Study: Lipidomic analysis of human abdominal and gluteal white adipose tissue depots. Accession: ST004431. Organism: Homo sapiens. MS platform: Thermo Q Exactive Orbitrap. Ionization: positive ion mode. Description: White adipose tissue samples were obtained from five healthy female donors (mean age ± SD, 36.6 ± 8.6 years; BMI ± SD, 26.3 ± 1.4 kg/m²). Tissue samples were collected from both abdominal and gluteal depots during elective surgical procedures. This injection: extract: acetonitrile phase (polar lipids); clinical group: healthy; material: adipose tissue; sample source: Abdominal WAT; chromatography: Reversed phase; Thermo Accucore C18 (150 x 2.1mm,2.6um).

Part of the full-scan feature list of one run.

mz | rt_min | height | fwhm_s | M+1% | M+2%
357.204 | 30.99 | 5.6e4 | 58 | - | -
276.879 | 30.99 | 5.5e4 | 21 | - | -
351.253 | 30.99 | 4.9e4 | 43 | - | -
284.911 | 31.04 | 2.0e5 | 566 | - | -
270.280 | 31.04 | 1.5e5 | 595 | - | -
672.779 | 31.04 | 9.6e4 | 337 | - | -
880.762 | 31.04 | 8.7e4 | 85 | - | -
537.168 | 31.04 | 8.1e4 | 199 | - | -
267.121 | 31.04 | 6.6e4 | 40 | - | -
906.776 | 31.04 | 6.5e4 | 19 | 77 | -
279.181 | 31.08 | 8.7e4 | 1196 | - | -
586.872 | 31.08 | 8.3e4 | 93 | - | -
271.116 | 31.08 | 6.3e4 | 220 | - | -
329.361 | 31.08 | 5.1e4 | 21 | - | -
309.205 | 31.13 | 2.0e5 | 950 | - | -
261.077 | 31.13 | 1.7e5 | 350 | - | -
752.792 | 31.13 | 1.6e5 | 239 | - | -
293.197 | 31.13 | 1.4e5 | 1603 | - | -
839.754 | 31.13 | 9.7e4 | 844 | - | -
522.386 | 31.13 | 9.6e4 | 422 | - | -
825.774 | 31.13 | 8.1e4 | 104 | - | -
742.763 | 31.13 | 8.0e4 | 329 | - | -
391.342 | 31.13 | 6.2e4 | 48 | - | -
627.238 | 31.13 | 6.0e4 | 45 | - | -
325.293 | 31.13 | 5.7e4 | 69 | - | -
675.416 | 31.13 | 5.4e4 | 21 | - | -
331.225 | 31.13 | 5.4e4 | 27 | - | -
286.959 | 31.17 | 2.9e5 | 415 | - | -
371.102 | 31.17 | 8.7e4 | 598 | - | -
353.231 | 31.17 | 8.1e4 | 128 | - | -
810.752 | 31.17 | 7.5e4 | 377 | - | -
363.172 | 31.17 | 6.6e4 | 106 | - | -
305.173 | 31.17 | 6.3e4 | 27 | - | -
367.247 | 31.17 | 5.7e4 | 29 | - | -
410.857 | 31.22 | 5.0e5 | 537 | - | -
302.145 | 31.22 | 3.5e5 | 929 | - | -
442.302 | 31.22 | 2.1e5 | 662 | - | -
586.542 | 31.22 | 1.6e5 | 950 | - | -
363.311 | 31.22 | 9.7e4 | 862 | - | -
293.174 | 31.22 | 9.2e4 | 547 | - | -
518.884 | 31.22 | 7.6e4 | 205 | - | -
678.904 | 31.22 | 5.9e4 | 53 | - | -
281.212 | 31.22 | 5.5e4 | 35 | - | -
315.179 | 31.22 | 4.8e4 | 27 | - | -
469.330 | 31.26 | 2.5e5 | 595 | - | -
502.411 | 31.26 | 5.3e4 | 29 | - | -
554.463 | 31.35 | 8.9e4 | 478 | - | -
364.932 | 31.35 | 7.2e4 | 48 | - | -
261.149 | 31.35 | 6.2e4 | 45 | - | -
336.239 | 31.35 | 6.0e4 | 24 | - | -
325.238 | 31.35 | 5.4e4 | 35 | - | -
325.272 | 31.35 | 5.4e4 | 16 | - | -
761.222 | 31.35 | 5.3e4 | 32 | - | -
348.991 | 31.39 | 2.0e5 | 590 | - | -
469.394 | 31.39 | 1.1e5 | 1007 | - | -
295.213 | 31.39 | 7.7e4 | 151 | - | -
353.269 | 31.39 | 7.7e4 | 1257 | - | -
298.246 | 31.39 | 6.1e4 | 29 | - | -
296.231 | 31.39 | 5.1e4 | 24 | - | -
413.238 | 31.39 | 4.9e4 | 19 | - | -
331.003 | 31.44 | 4.0e5 | 729 | - | -
385.236 | 31.44 | 1.6e5 | 502 | - | -
439.873 | 31.44 | 1.1e5 | 884 | - | -
808.753 | 31.44 | 7.3e4 | 191 | - | -
460.293 | 31.44 | 6.0e4 | 27 | - | -
409.257 | 31.44 | 5.1e4 | 24 | - | -
341.269 | 31.44 | 5.1e4 | 21 | - | -
394.302 | 31.48 | 2.2e5 | 1001 | - | -
356.389 | 31.48 | 5.9e4 | 72 | - | -
559.518 | 31.48 | 5.4e4 | 21 | - | -
418.349 | 31.48 | 5.0e4 | 16 | - | -
750.795 | 31.53 | 2.2e5 | 258 | - | -
818.782 | 31.61 | 1.9e5 | 234 | - | -
553.461 | 31.61 | 1.6e5 | 457 | - | -
711.824 | 31.61 | 7.1e4 | 141 | - | -
326.342 | 31.61 | 5.9e4 | 21 | - | -
732.875 | 31.61 | 5.8e4 | 29 | - | -
385.179 | 31.61 | 5.7e4 | 90 | - | -
614.820 | 31.66 | 3.3e5 | 319 | - | -
644.496 | 31.66 | 1.3e5 | 670 | - | -
273.262 | 31.66 | 1.2e5 | 1287 | - | -
628.500 | 31.66 | 1.1e5 | 582 | - | -
497.425 | 31.66 | 1.0e5 | 114 | - | -
475.311 | 31.66 | 8.9e4 | 513 | - | -
852.801 | 31.66 | 7.9e4 | 64 | - | -
954.757 | 31.70 | 1.2e5 | 178 | - | -
255.196 | 31.70 | 5.8e4 | 37 | - | -
357.204 | 31.75 | 6.5e4 | 53 | - | -
330.264 | 31.75 | 5.9e4 | 101 | - | -
672.527 | 31.79 | 8.2e4 | 638 | - | -
271.153 | 31.79 | 4.8e4 | 21 | - | -
616.817 | 31.84 | 2.3e5 | 303 | - | -
267.158 | 31.84 | 8.7e4 | 731 | - | -
426.219 | 31.84 | 7.6e4 | 595 | - | -
351.253 | 31.84 | 5.3e4 | 21 | - | -
349.061 | 31.88 | 2.4e5 | 539 | - | -
425.366 | 31.88 | 1.1e5 | 790 | - | -
740.766 | 31.88 | 9.3e4 | 292 | - | -
464.912 | 31.88 | 8.9e4 | 260 | - | -
835.772 | 31.88 | 6.6e4 | 58 | - | -
409.272 | 31.88 | 6.6e4 | 24 | - | -
490.870 | 31.92 | 4.2e5 | 266 | - | -
252.998 | 31.92 | 1.8e5 | 587 | - | -
286.908 | 31.92 | 7.1e4 | 409 | - | -
436.859 | 31.92 | 6.4e4 | 133 | - | -
303.290 | 31.92 | 6.3e4 | 61 | - | -
475.416 | 31.92 | 6.3e4 | 19 | - | -
803.544 | 31.92 | 6.3e4 | 43 | - | -
396.925 | 31.92 | 5.5e4 | 32 | - | -
552.198 | 31.97 | 8.7e4 | 1257 | - | -
329.160 | 31.97 | 5.9e4 | 32 | - | -
425.216 | 32.01 | 3.0e5 | 1225 | - | -
381.226 | 32.01 | 1.0e5 | 332 | - | -
767.785 | 32.01 | 7.1e4 | 324 | - | -
799.831 | 32.01 | 7.1e4 | 43 | - | -
306.243 | 32.01 | 6.2e4 | 80 | - | -
646.381 | 32.06 | 3.2e5 | 748 | - | -
573.852 | 32.06 | 2.3e5 | 967 | - | -
284.994 | 32.06 | 1.6e5 | 409 | - | -
820.780 | 32.06 | 1.3e5 | 207 | - | -
507.861 | 32.06 | 9.2e4 | 457 | - | -
1022.745 | 32.06 | 8.3e4 | 175 | - | -
701.256 | 32.06 | 6.6e4 | 149 | - | -
565.820 | 32.06 | 6.4e4 | 64 | - | -
371.885 | 32.06 | 6.4e4 | 61 | - | -
849.774 | 32.06 | 6.2e4 | 27 | - | -
409.257 | 32.06 | 5.6e4 | 21 | - | -
455.314 | 32.10 | 1.6e5 | 542 | - | -
888.767 | 32.10 | 1.4e5 | 228 | - | -
265.180 | 32.10 | 1.3e5 | 1414 | - | -
311.257 | 32.10 | 1.2e5 | 734 | - | -
956.755 | 32.10 | 8.1e4 | 104 | - | -
335.221 | 32.10 | 7.8e4 | 624 | - | -
325.200 | 32.10 | 6.8e4 | 136 | - | -
659.289 | 32.15 | 1.8e5 | 316 | - | -
330.009 | 32.15 | 1.4e5 | 500 | - | -
886.769 | 32.15 | 1.4e5 | 226 | - | -
255.232 | 32.15 | 1.4e5 | 950 | - | -
836.735 | 32.15 | 1.2e5 | 702 | - | -
732.875 | 32.15 | 6.3e4 | 11 | - | -
537.396 | 32.15 | 6.0e4 | 50 | - | -
1024.742 | 32.15 | 5.4e4 | 35 | - | -
391.108 | 32.19 | 1.9e5 | 598 | - | -
283.264 | 32.19 | 1.8e5 | 1846 | - | -
385.155 | 32.19 | 1.8e5 | 654 | - | -
488.957 | 32.19 | 1.5e5 | 250 | - | -
377.327 | 32.19 | 1.1e5 | 664 | - | -
308.280 | 32.19 | 1.0e5 | 627 | - | -
252.051 | 32.19 | 1.0e5 | 662 | - | -
450.897 | 32.19 | 8.6e4 | 276 | - | -
313.163 | 32.19 | 6.2e4 | 37 | - | -
341.094 | 32.19 | 5.7e4 | 77 | - | -
309.228 | 32.23 | 1.8e5 | 1360 | - | -
556.944 | 32.23 | 1.3e5 | 223 | - | -
557.865 | 32.23 | 1.1e5 | 213 | - | -
257.100 | 32.23 | 9.3e4 | 404 | - | -
891.786 | 32.23 | 8.1e4 | 420 | - | -
614.904 | 32.23 | 7.9e4 | 146 | - | -
659.514 | 32.23 | 6.6e4 | 51 | - | -
684.615 | 32.23 | 5.5e4 | 21 | - | -
905.759 | 32.23 | 5.3e4 | 24 | - | -
337.235 | 32.28 | 1.1e5 | 635 | - | -
546.916 | 32.28 | 8.6e4 | 287 | - | -
427.246 | 32.28 | 7.3e4 | 215 | - | -
432.333 | 32.28 | 6.5e4 | 74 | - | -
473.325 | 32.28 | 5.6e4 | 24 | - | -
478.845 | 32.32 | 3.9e5 | 492 | - | -
682.807 | 32.32 | 2.8e5 | 276 | - | -
913.788 | 32.32 | 8.7e4 | 252 | - | -
504.321 | 32.32 | 6.9e4 | 32 | - | -
325.237 | 32.32 | 5.9e4 | 16 | - | -
354.895 | 32.37 | 4.0e5 | 508 | - | -
480.842 | 32.37 | 2.6e5 | 492 | - | -
430.244 | 32.37 | 1.7e5 | 297 | - | -
299.222 | 32.37 | 7.1e4 | 478 | - | -
350.988 | 32.41 | 2.2e5 | 566 | - | -
281.174 | 32.41 | 1.4e5 | 672 | - | -
259.191 | 32.41 | 1.3e5 | 785 | - | -
845.801 | 32.41 | 1.1e5 | 205 | - | -
335.257 | 32.41 | 8.4e4 | 433 | - | -
832.242 | 32.41 | 7.9e4 | 133 | - | -
300.114 | 32.41 | 5.4e4 | 40 | - | -
437.876 | 32.46 | 3.2e5 | 1087 | - | -
283.153 | 32.46 | 7.2e4 | 85 | - | -
641.839 | 32.50 | 2.0e5 | 311 | - | -
777.814 | 32.50 | 1.4e5 | 268 | - | -
570.438 | 32.50 | 9.2e4 | 449 | - | -
981.776 | 32.50 | 9.0e4 | 133 | - | -
493.123 | 32.50 | 8.0e4 | 82 | - | -
270.316 | 32.50 | 6.2e4 | 16 | - | -
342.374 | 32.54 | 1.5e5 | 484 | - | -
258.137 | 32.54 | 1.1e5 | 486 | - | -
291.195 | 32.54 | 8.2e4 | 707 | - | -
352.984 | 32.54 | 7.4e4 | 266 | - | -
670.564 | 32.54 | 5.5e4 | 43 | - | -
896.798 | 32.59 | 5.1e5 | 48 | - | -
365.106 | 32.59 | 5.1e5 | 13 | - | -
379.917 | 32.59 | 4.8e5 | 239 | - | -
719.855 | 32.59 | 4.6e5 | 21 | - | -
299.111 | 32.59 | 4.6e5 | 274 | - | -
558.858 | 32.59 | 3.9e5 | 239 | - | -
964.786 | 32.59 | 3.8e5 | 19 | - | -
787.843 | 32.59 | 3.8e5 | 16 | - | -
365.278 | 32.59 | 3.8e5 | 13 | - | -
1032.773 | 32.59 | 3.4e5 | 13 | - | -
332.332 | 32.59 | 3.3e5 | 340 | - | -
765.838 | 32.59 | 3.3e5 | 11 | - | -
855.830 | 32.59 | 3.2e5 | 19 | - | -
731.844 | 32.59 | 3.1e5 | 11 | - | -
697.850 | 32.59 | 3.0e5 | 11 | - | -
340.358 | 32.59 | 2.4e5 | 404 | - | -
1100.760 | 32.59 | 2.3e5 | 13 | - | -
417.346 | 32.59 | 2.2e5 | 234 | - | -
898.797 | 32.59 | 1.6e5 | 77 | - | -
1059.791 | 32.59 | 1.5e5 | 13 | - | -
1168.747 | 32.59 | 1.5e5 | 11 | - | -
294.241 | 32.59 | 1.5e5 | 51 | - | -
651.336 | 32.59 | 1.4e5 | 154 | - | -
966.784 | 32.59 | 1.3e5 | 66 | - | -
1034.772 | 32.59 | 1.1e5 | 13 | - | -
289.178 | 32.59 | 9.1e4 | 348 | - | -
319.225 | 32.59 | 9.0e4 | 577 | - | -
528.913 | 32.63 | 4.8e5 | 13 | - | -
474.941 | 32.63 | 4.4e5 | 13 | - | -
771.353 | 32.63 | 4.3e5 | 8 | - | -
596.900 | 32.63 | 4.3e5 | 11 | - | -
805.348 | 32.63 | 4.2e5 | 8 | - | -
737.360 | 32.63 | 4.2e5 | 8 | - | -
839.342 | 32.63 | 4.2e5 | 8 | - | -
664.888 | 32.63 | 3.8e5 | 13 | - | -
873.335 | 32.63 | 3.6e5 | 8 | - | -
833.826 | 32.63 | 3.1e5 | 11 | - | -
542.929 | 32.63 | 3.0e5 | 13 | - | -
384.208 | 32.63 | 2.9e5 | 19 | - | -
392.937 | 32.63 | 2.9e5 | 13 | - | -
732.875 | 32.63 | 2.8e5 | 11 | - | -
799.831 | 32.63 | 2.8e5 | 13 | - | -
610.916 | 32.63 | 2.8e5 | 13 | - | -
744.846 | 32.63 | 2.7e5 | 11 | 54 | -
901.813 | 32.63 | 2.5e5 | 11 | - | -
923.816 | 32.63 | 2.5e5 | 16 | - | -
678.903 | 32.63 | 2.4e5 | 13 | - | -
800.863 | 32.63 | 2.3e5 | 13 | - | -
846.827 | 32.63 | 2.3e5 | 11 | 92 | -
406.953 | 32.63 | 2.3e5 | 13 | - | -
259.152 | 32.63 | 2.2e5 | 29 | - | -
304.155 | 32.63 | 2.1e5 | 242 | 32 | -
868.853 | 32.63 | 2.1e5 | 11 | - | -
991.805 | 32.63 | 2.1e5 | 13 | - | -
935.806 | 32.63 | 2.0e5 | 8 | - | -
746.891 | 32.63 | 2.0e5 | 16 | - | -
814.878 | 32.63 | 1.8e5 | 11 | - | -
600.885 | 32.63 | 1.8e5 | 19 | - | -
284.332 | 32.63 | 1.7e5 | 19 | - | -
261.111 | 32.63 | 1.7e5 | 48 | - | -
819.851 | 32.63 | 1.6e5 | 8 | - | -
936.841 | 32.63 | 1.6e5 | 11 | - | -
271.189 | 32.63 | 1.6e5 | 16 | - | -
479.263 | 32.63 | 1.5e5 | 144 | - | -
882.866 | 32.63 | 1.4e5 | 11 | - | -
457.277 | 32.63 | 1.3e5 | 21 | - | -
623.305 | 32.63 | 1.1e5 | 197 | - | -
315.179 | 32.63 | 1.0e5 | 35 | - | -
472.903 | 32.63 | 9.0e4 | 11 | - | -
303.158 | 32.63 | 8.8e4 | 537 | - | -
301.163 | 32.63 | 8.0e4 | 16 | - | -
423.276 | 32.63 | 7.8e4 | 13 | - | -
257.173 | 32.63 | 7.1e4 | 16 | - | -
786.826 | 32.68 | 4.8e5 | 11 | - | -
912.784 | 32.68 | 3.6e5 | 13 | - | -
351.100 | 32.68 | 3.4e5 | 133 | 24 | -
922.801 | 32.68 | 3.1e5 | 11 | - | -
854.814 | 32.68 | 3.1e5 | 11 | - | -
255.978 | 32.68 | 2.8e5 | 8 | - | -
880.821 | 32.68 | 2.8e5 | 11 | 58 | -
990.788 | 32.68 | 2.7e5 | 8 | - | -
812.833 | 32.68 | 2.7e5 | 11 | 87 | -
310.913 | 32.68 | 2.6e5 | 11 | - | -
778.839 | 32.68 | 2.3e5 | 11 | 91 | -
739.836 | 32.68 | 2.2e5 | 8 | - | -
841.817 | 32.68 | 2.1e5 | 8 | - | -
948.809 | 32.68 | 1.9e5 | 11 | - | -
909.803 | 32.68 | 1.8e5 | 11 | - | -
807.823 | 32.68 | 1.7e5 | 11 | - | -
257.137 | 32.68 | 1.6e5 | 27 | - | -
257.148 | 32.68 | 1.5e5 | 13 | - | -
773.830 | 32.68 | 1.5e5 | 11 | - | -
705.843 | 32.68 | 1.5e5 | 11 | - | -
317.116 | 32.68 | 1.5e5 | 56 | - | -
977.791 | 32.68 | 1.3e5 | 8 | - | -
261.131 | 32.68 | 1.3e5 | 16 | - | -
731.890 | 32.68 | 1.2e5 | 11 | - | -
776.809 | 32.72 | 4.7e5 | 13 | - | -
844.796 | 32.72 | 4.2e5 | 13 | - | -
272.945 | 32.72 | 4.1e5 | 27 | 18 | -
408.920 | 32.72 | 3.0e5 | 24 | - | -
399.179 | 32.72 | 2.3e5 | 19 | - | -
476.908 | 32.72 | 2.2e5 | 24 | - | -
980.771 | 32.72 | 2.1e5 | 13 | - | -
340.933 | 32.72 | 2.1e5 | 30 | - | -
612.883 | 32.72 | 1.8e5 | 27 | 21 | -
748.857 | 32.72 | 1.2e5 | 16 | - | -
255.220 | 32.72 | 1.1e5 | 16 | - | -
384.858 | 32.72 | 9.4e4 | 19 | - | -
331.210 | 32.72 | 7.5e4 | 27 | - | -
439.174 | 32.72 | 6.0e4 | 16 | - | -
724.796 | 32.72 | 5.8e4 | 13 | - | -
467.206 | 32.72 | 5.7e4 | 13 | - | -
544.896 | 32.77 | 2.0e5 | 21 | - | -
680.870 | 32.77 | 1.6e5 | 16 | - | -
816.846 | 32.77 | 1.3e5 | 13 | - | -
292.172 | 32.77 | 1.1e5 | 16 | - | -
314.098 | 32.77 | 9.4e4 | 11 | - | -
884.834 | 32.77 | 9.3e4 | 11 | - | -
602.857 | 32.77 | 3.9e4 | 11 | - | -
252.160 | 32.81 | 8.2e4 | 32 | - | -
782.767 | 32.81 | 7.0e4 | 13 | - | -
850.753 | 32.81 | 5.5e4 | 13 | - | -
252.124 | 32.81 | 5.4e4 | 33 | - | -
466.882 | 32.81 | 4.0e4 | 11 | - | -
832.822 | 32.81 | 3.9e4 | 13 | - | -
268.135 | 32.81 | 3.2e4 | 16 | - | -
510.816 | 32.86 | 1.6e5 | 19 | - | -
578.804 | 32.86 | 1.5e5 | 16 | - | -
550.853 | 32.86 | 1.2e5 | 19 | - | -
254.140 | 32.86 | 1.1e5 | 46 | - | -
646.790 | 32.86 | 1.1e5 | 16 | - | -
618.840 | 32.86 | 1.0e5 | 16 | - | -
714.779 | 32.86 | 8.8e4 | 16 | - | -
686.828 | 32.86 | 8.3e4 | 13 | - | -
754.814 | 32.86 | 6.2e4 | 13 | - | -
696.848 | 32.86 | 6.1e4 | 22 | - | -
822.801 | 32.86 | 5.8e4 | 13 | - | -
611.790 | 32.86 | 3.8e4 | 16 | - | -
656.017 | 32.86 | 3.8e4 | 16 | - | -
664.824 | 32.86 | 3.6e4 | 41 | - | -
398.894 | 32.86 | 3.4e4 | 11 | - | -
793.249 | 32.86 | 2.6e4 | 16 | - | -
374.840 | 32.90 | 2.2e5 | 19 | - | -
442.828 | 32.90 | 2.1e5 | 19 | - | -
414.878 | 32.90 | 1.6e5 | 19 | 15 | 20
482.865 | 32.90 | 1.4e5 | 19 | 17 | -
560.873 | 32.90 | 1.2e5 | 19 | - | -
628.861 | 32.90 | 7.5e4 | 24 | - | -
448.785 | 32.90 | 6.4e4 | 14 | - | -
556.810 | 32.90 | 5.9e4 | 14 | - | -
702.804 | 32.90 | 5.9e4 | 24 | - | -
516.773 | 32.90 | 5.6e4 | 16 | - | -
770.793 | 32.90 | 5.1e4 | 14 | - | -
584.761 | 32.90 | 4.8e4 | 11 | - | -
652.748 | 32.90 | 4.3e4 | 25 | - | -
586.208 | 32.90 | 4.3e4 | 46 | - | -
735.264 | 32.90 | 4.1e4 | 27 | - | -
692.784 | 32.90 | 3.7e4 | 11 | - | -
664.621 | 32.90 | 3.6e4 | 30 | - | -
760.770 | 32.90 | 3.6e4 | 11 | - | -
776.750 | 32.90 | 3.6e4 | 11 | - | -
579.037 | 32.90 | 3.4e4 | 35 | - | -
638.406 | 32.90 | 3.4e4 | 22 | - | -
826.268 | 32.90 | 3.3e4 | 25 | - | -
691.238 | 32.90 | 3.3e4 | 35 | - | -
522.901 | 32.90 | 3.0e4 | 14 | - | -
458.802 | 32.90 | 2.9e4 | 11 | - | -
390.814 | 32.90 | 2.9e4 | 14 | - | -
652.247 | 32.90 | 2.9e4 | 103 | - | -
317.887 | 32.90 | 2.8e4 | 19 | - | -
300.845 | 32.90 | 2.6e4 | 19 | - | -
306.853 | 32.95 | 3.4e5 | 22 | - | -
284.871 | 32.95 | 2.5e5 | 27 | - | -
278.902 | 32.95 | 1.7e5 | 30 | 13 | 16
346.889 | 32.95 | 1.7e5 | 25 | 16 | -
492.886 | 32.95 | 1.4e5 | 25 | - | -
498.843 | 32.95 | 1.3e5 | 25 | - | -
566.830 | 32.95 | 1.1e5 | 22 | - | -
426.803 | 32.95 | 9.0e4 | 16 | - | -
634.819 | 32.95 | 8.1e4 | 27 | - | -
420.834 | 32.95 | 8.0e4 | 19 | - | -
488.822 | 32.95 | 6.9e4 | 19 | - | -
640.774 | 32.95 | 4.9e4 | 16 | - | -
608.221 | 32.95 | 4.7e4 | 46 | 85 | -
322.827 | 32.95 | 4.4e4 | 22 | - | -
586.376 | 32.95 | 4.0e4 | 33 | - | -
593.546 | 32.95 | 3.7e4 | 46 | 73 | -
578.870 | 32.95 | 3.7e4 | 22 | - | -
708.761 | 32.95 | 3.6e4 | 14 | - | -
664.421 | 32.95 | 3.5e4 | 27 | - | -
674.854 | 32.95 | 3.3e4 | 14 | - | -
454.913 | 32.95 | 3.3e4 | 16 | - | -
726.259 | 32.95 | 3.2e4 | 57 | - | -
735.064 | 32.95 | 2.7e4 | 38 | - | -
596.844 | 32.95 | 2.5e4 | 11 | - | -
546.754 | 32.95 | 2.5e4 | 11 | - | -
682.633 | 32.95 | 2.0e4 | 27 | - | -
352.846 | 32.99 | 1.1e5 | 25 | - | -
404.821 | 32.99 | 1.1e5 | 25 | - | -
382.838 | 32.99 | 9.3e4 | 27 | - | -
504.799 | 32.99 | 8.6e4 | 22 | - | -
572.787 | 32.99 | 5.8e4 | 22 | - | -
615.726 | 32.99 | 5.4e4 | 27 | - | -
612.823 | 32.99 | 4.9e4 | 22 | - | -
